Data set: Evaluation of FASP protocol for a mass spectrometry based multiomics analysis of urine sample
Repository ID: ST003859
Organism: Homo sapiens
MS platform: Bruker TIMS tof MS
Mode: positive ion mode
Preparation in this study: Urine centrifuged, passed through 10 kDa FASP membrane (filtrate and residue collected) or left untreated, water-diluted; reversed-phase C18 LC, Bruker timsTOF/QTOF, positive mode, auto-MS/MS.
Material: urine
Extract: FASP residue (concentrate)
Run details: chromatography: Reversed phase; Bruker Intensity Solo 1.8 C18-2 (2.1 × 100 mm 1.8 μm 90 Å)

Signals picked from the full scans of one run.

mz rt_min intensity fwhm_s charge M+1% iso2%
512.1936 2.14 5.9e3 4 1 27 -
330.1160 2.14 4.3e3 6 1 32 -
293.1219 2.14 4.2e3 6 - - -
912.3464 2.14 3.5e3 4 1 39 -
290.1689 2.14 2.4e3 4 - - -
124.0494 2.14 2.2e3 12 - - -
215.1009 2.14 2.2e3 4 - - -
535.1838 2.14 2.2e3 4 - - -
258.1064 2.15 8.4e3 4 1 11 -
144.1119 2.15 3.9e3 5 - - -
1112.3900 2.15 3.8e3 4 2 133 -
273.1060 2.15 2.7e3 6 - - -
278.1121 2.15 2.4e3 3 - - -
256.0288 2.15 2.3e3 18 - - -
449.1478 2.15 2.3e3 5 - - -
190.1172 2.16 9.2e3 5 1 11 -
275.1325 2.16 2.5e3 5 - - -
320.0949 2.16 2.3e3 9 - - -
327.1273 2.17 6.2e3 5 1 21 -
245.1114 2.17 5.3e3 5 - - -
431.1795 2.17 5.3e3 4 2 38 -
393.9797 2.17 4.7e3 24 - - -
370.0710 2.17 2.6e3 7 - - -
247.1632 2.18 3.3e3 5 - - -
391.1065 2.18 2.6e3 5 1 21 -
364.1147 2.19 5.8e3 7 1 17 -
308.1253 2.19 2.3e3 6 - - -
226.0683 2.19 2.3e3 17 - - -
233.1477 2.20 2.3e3 7 - - -
139.0014 2.21 2.9e3 12 - - -
300.1056 2.21 2.2e3 5 1 33 -
248.1474 2.22 9.2e3 7 1 13 -
69.0079 2.22 5.4e3 11 - - -
58.0647 2.22 3.3e3 7 - - -
227.1010 2.22 3.3e3 12 - - -
182.0789 2.23 5.1e3 6 - - -
721.1120 2.23 4.2e3 9 1 24 12
152.0080 2.23 3.5e3 10 - - -
147.0275 2.23 2.6e3 13 - - -
160.0603 2.23 2.1e3 5 - - -
160.1320 2.24 9.1e3 6 1 11 -
175.0223 2.24 7.7e3 16 1 12 -
228.0963 2.24 7.0e3 9 - - -
407.0392 2.24 5.0e3 13 - - -
186.0749 2.24 4.4e3 10 - - -
129.0170 2.24 4.0e3 15 - - -
505.0883 2.24 3.8e3 9 1 26 -
877.1392 2.24 3.5e3 7 1 36 -
529.0868 2.24 3.5e3 10 1 22 -
1225.1929 2.24 2.8e3 7 1 54 -
961.1528 2.24 2.8e3 6 2 80 -
202.1787 2.24 2.7e3 5 - - -
714.1400 2.24 2.2e3 11 - - -
337.0614 2.25 1.1e4 9 1 15 -
889.1391 2.25 8.0e3 10 1 42 15
1057.1665 2.25 8.0e3 9 1 41 16
193.0328 2.25 7.0e3 13 - - -
378.0862 2.25 5.5e3 12 - - -
141.0394 2.25 4.0e3 9 - - -
43.0176 2.25 3.4e3 19 - - -
1074.1929 2.25 2.5e3 10 1 45 -
402.0847 2.26 4.7e3 11 - - -
673.1151 2.26 4.2e3 9 - - -
258.0960 2.26 3.9e3 10 - - -
865.1401 2.27 4.9e3 8 1 38 -
877.6412 2.27 2.6e3 7 1 23 -
238.0699 2.27 2.4e3 16 - - -
697.1140 2.28 3.9e3 9 - - -
276.1057 2.28 2.2e3 12 - - -
426.0602 2.29 6.4e3 17 - - -
169.0504 2.29 2.1e3 7 - - -
230.1115 2.30 3.8e3 8 - - -
364.0602 2.30 2.3e3 14 1 17 -
84.0439 2.31 5.6e3 18 - - -
53.0131 2.31 4.3e3 11 - - -
114.0539 2.31 3.8e3 10 - - -
411.1480 2.31 3.3e3 8 - - -
408.0481 2.31 2.9e3 12 - - -
322.0744 2.31 2.7e3 9 - - -
149.0444 2.32 3.8e3 5 - - -
259.1633 2.32 3.5e3 7 - - -
329.0700 2.35 5.9e3 8 1 18 -
131.0519 2.35 2.5e3 14 - - -
420.1943 2.36 1.1e4 9 1 18 -
291.0799 2.36 6.1e3 9 1 14 -
217.1166 2.37 3.0e3 12 - - -
134.0436 2.38 6.6e3 10 1 8 -
271.1382 2.38 2.7e3 9 - - -
196.0704 2.39 6.7e3 10 1 19 -
213.1218 2.39 3.4e3 13 - - -
240.1323 2.39 2.9e3 10 - - -
162.0748 2.39 2.3e3 14 - - -
437.9695 2.40 5.5e3 22 - - -
121.0386 2.40 4.0e3 10 - - -
216.0180 2.40 2.6e3 20 - - -
214.0806 2.42 5.4e3 9 1 15 -
438.9763 2.42 3.7e3 10 - - -
313.0616 2.42 3.6e3 12 - - -
241.1274 2.43 2.1e3 16 - - -
409.0167 2.44 2.2e3 10 1 28 -
